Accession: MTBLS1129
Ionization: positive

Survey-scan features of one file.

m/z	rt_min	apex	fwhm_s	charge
132.055	7.49	2.0e3	45	-
744.594	7.50	6.9e3	1	-
369.348	7.50	4.6e3	4	-
504.345	7.50	4.6e3	25	-
451.102	7.50	2.0e3	4	-
100.111	7.51	7.3e3	2	-
310.308	7.51	6.7e3	4	-
77.037	7.51	6.3e3	3	-
605.550	7.51	8.4e3	24	-
577.518	7.51	5.6e3	48	-
264.268	7.51	3.9e3	7	-
236.070	7.51	3.3e3	8	-
648.458	7.51	2.8e3	4	-
534.393	7.51	2.6e3	10	-
399.262	7.51	2.6e3	3	-
713.441	7.52	4.2e3	59	-
601.521	7.52	3.4e3	9	-
506.358	7.52	3.2e3	34	-
373.233	7.52	2.1e3	2	-
443.255	7.52	4.2e3	2	-
731.543	7.52	3.6e3	6	-
502.335	7.52	2.5e3	9	-
414.280	7.52	2.5e3	4	-
344.288	7.52	2.4e3	5	-
391.780	7.52	2.2e3	15	-
241.884	7.53	2.7e3	3	-
317.208	7.53	2.1e3	10	-
378.297	7.54	7.6e3	8	1
768.574	7.54	6.3e3	10	-
383.207	7.54	4.0e3	2	-
865.514	7.54	2.9e3	12	-
399.255	7.54	2.2e3	4	-
603.407	7.54	2.0e3	9	-
655.500	7.54	5.2e3	4	1
362.238	7.54	4.2e3	16	-
728.572	7.54	3.1e3	2	-
517.388	7.54	2.6e3	17	-
271.154	7.54	2.4e3	3	-
795.624	7.54	2.3e3	3	-
139.095	7.54	2.1e3	6	-
744.579	7.55	7.6e3	2	-
633.522	7.55	5.6e3	3	1
310.314	7.55	3.7e3	4	-
629.545	7.55	3.4e3	24	-
633.515	7.55	5.5e3	5	-
484.474	7.55	3.6e3	4	-
142.986	7.56	5.3e3	8	-
824.538	7.56	2.5e3	2	-
171.151	7.56	2.0e3	3	-
741.525	7.56	3.4e3	3	-
158.154	7.56	2.6e3	49	-
588.453	7.56	2.5e3	5	-
136.087	7.56	2.5e3	50	-
245.099	7.56	2.0e3	3	-
794.597	7.57	4.9e3	5	-
247.163	7.57	3.1e3	2	-
592.465	7.57	3.0e3	14	-
588.440	7.57	2.8e3	4	-
805.547	7.57	4.2e3	10	-
606.554	7.57	3.5e3	56	-
893.551	7.57	2.9e3	13	1
575.501	7.58	3.0e3	29	-
216.089	7.58	2.2e3	5	-
603.533	7.58	8.0e3	38	1
747.601	7.58	5.8e3	17	-
648.466	7.58	3.0e3	3	-
559.386	7.58	3.0e3	56	-
622.440	7.58	2.6e3	20	-
243.887	7.59	3.2e3	5	-
505.348	7.59	2.8e3	11	-
271.286	7.59	2.8e3	3	-
399.263	7.59	2.4e3	4	-
465.238	7.59	2.2e3	12	-
805.555	7.59	4.8e3	2	-
384.310	7.59	4.1e3	6	-
502.497	7.59	3.7e3	30	-
769.583	7.59	2.2e3	5	-
706.591	7.60	6.1e3	7	-
732.555	7.60	4.7e3	12	-
753.528	7.60	4.1e3	3	-
834.587	7.60	4.0e3	2	-
850.557	7.60	2.8e3	11	-
245.096	7.60	2.3e3	2	-
560.412	7.60	5.0e3	20	-
883.500	7.60	2.2e3	6	-
61.008	7.60	2.1e3	11	-
768.574	7.61	7.8e3	3	-
450.291	7.61	7.8e3	18	-
747.607	7.61	5.2e3	3	-
628.534	7.61	3.9e3	20	-
502.504	7.61	3.3e3	6	-
700.511	7.61	2.1e3	6	-
404.319	7.61	2.0e3	3	-
448.362	7.61	2.8e3	4	-
166.987	7.61	2.4e3	4	-
220.026	7.62	3.5e3	7	-
372.275	7.62	3.4e3	3	-
171.148	7.62	2.6e3	25	-
429.333	7.62	2.4e3	3	-
389.255	7.62	2.0e3	29	-
805.543	7.62	4.9e3	2	-
236.070	7.62	3.8e3	4	-
339.286	7.62	3.5e3	9	-
372.268	7.62	3.1e3	9	-
882.474	7.62	2.8e3	2	-
534.386	7.62	2.4e3	5	-
245.099	7.62	2.3e3	2	-
274.273	7.62	2.2e3	3	-
769.608	7.62	2.0e3	3	-
796.623	7.63	3.7e3	6	-
601.518	7.63	3.1e3	5	-
380.253	7.63	2.5e3	7	-
100.112	7.63	2.1e3	8	-
239.149	7.63	2.1e3	3	-
204.124	7.63	2.1e3	8	-
666.474	7.63	4.7e3	19	-
648.461	7.63	2.9e3	12	1
866.528	7.63	2.2e3	5	-
799.519	7.64	2.5e3	6	-
248.055	7.64	2.5e3	10	-
603.410	7.64	2.0e3	6	-
229.142	7.65	7.6e3	6	-
421.276	7.65	4.3e3	3	-
284.910	7.65	4.3e3	28	-
230.138	7.65	2.9e3	2	-
216.086	7.65	2.5e3	3	-
721.583	7.65	2.3e3	36	-
312.160	7.65	2.0e3	3	-
165.115	7.65	3.4e3	4	-
247.163	7.65	3.4e3	4	-
218.151	7.65	3.1e3	5	-
337.272	7.65	2.4e3	3	-
578.521	7.65	2.1e3	11	-
689.558	7.65	2.0e3	21	-
443.252	7.66	4.0e3	30	-
883.509	7.66	2.4e3	4	-
241.884	7.66	3.0e3	10	-
191.129	7.66	2.2e3	12	-
229.139	7.67	7.5e3	6	-
790.558	7.67	5.0e3	16	1
889.518	7.67	2.2e3	10	-
561.405	7.67	2.0e3	3	-
812.606	7.67	5.7e3	16	-
471.335	7.67	4.2e3	2	-
247.167	7.67	3.6e3	3	-
243.883	7.67	3.6e3	8	-
575.500	7.67	3.2e3	22	-
371.760	7.67	3.1e3	3	-
866.516	7.67	2.4e3	3	-
502.335	7.67	2.0e3	4	-
220.023	7.68	3.5e3	3	-
473.361	7.68	2.6e3	5	-
749.524	7.68	2.2e3	11	-
414.267	7.68	3.0e3	5	-
795.600	7.68	2.2e3	4	-
365.136	7.69	2.7e3	25	-
502.328	7.69	2.5e3	2	-
678.499	7.69	2.3e3	8	-
692.484	7.69	2.1e3	4	-
460.271	7.69	4.1e3	25	-
601.515	7.69	3.5e3	8	-
605.547	7.70	8.0e3	16	-
406.264	7.70	7.0e3	19	-
604.435	7.70	3.9e3	26	-
504.343	7.70	3.8e3	20	-
667.525	7.70	3.4e3	40	1
908.498	7.70	2.0e3	9	-
534.393	7.70	2.5e3	3	-
826.485	7.70	2.2e3	14	-
792.567	7.71	2.6e3	13	-
553.313	7.71	2.1e3	9	-
714.443	7.71	2.0e3	32	-
796.623	7.71	4.4e3	5	-
218.148	7.71	3.2e3	8	-
597.343	7.71	2.2e3	7	-
337.267	7.71	2.1e3	2	-
717.583	7.71	2.1e3	28	-
218.151	7.72	3.7e3	3	-
339.292	7.72	3.1e3	2	-
400.769	7.72	2.6e3	1	-
310.312	7.72	2.0e3	1	-
344.289	7.72	3.4e3	11	-
415.215	7.72	2.1e3	4	-
313.273	7.73	5.7e3	4	1
770.593	7.73	3.6e3	2	-
700.527	7.73	2.6e3	10	-
599.501	7.73	2.4e3	18	-
749.518	7.73	2.2e3	3	-
889.532	7.73	2.2e3	2	-
337.275	7.73	2.2e3	3	-
604.440	7.73	3.5e3	4	-
167.154	7.73	2.4e3	40	-
910.548	7.73	2.1e3	3	-
308.294	7.73	2.0e3	3	-
400.302	7.74	4.1e3	12	-
310.307	7.74	2.2e3	3	-
479.331	7.74	2.2e3	12	-
597.335	7.74	2.2e3	4	-
235.043	7.74	2.0e3	6	-
282.281	7.75	6.6e3	3	-
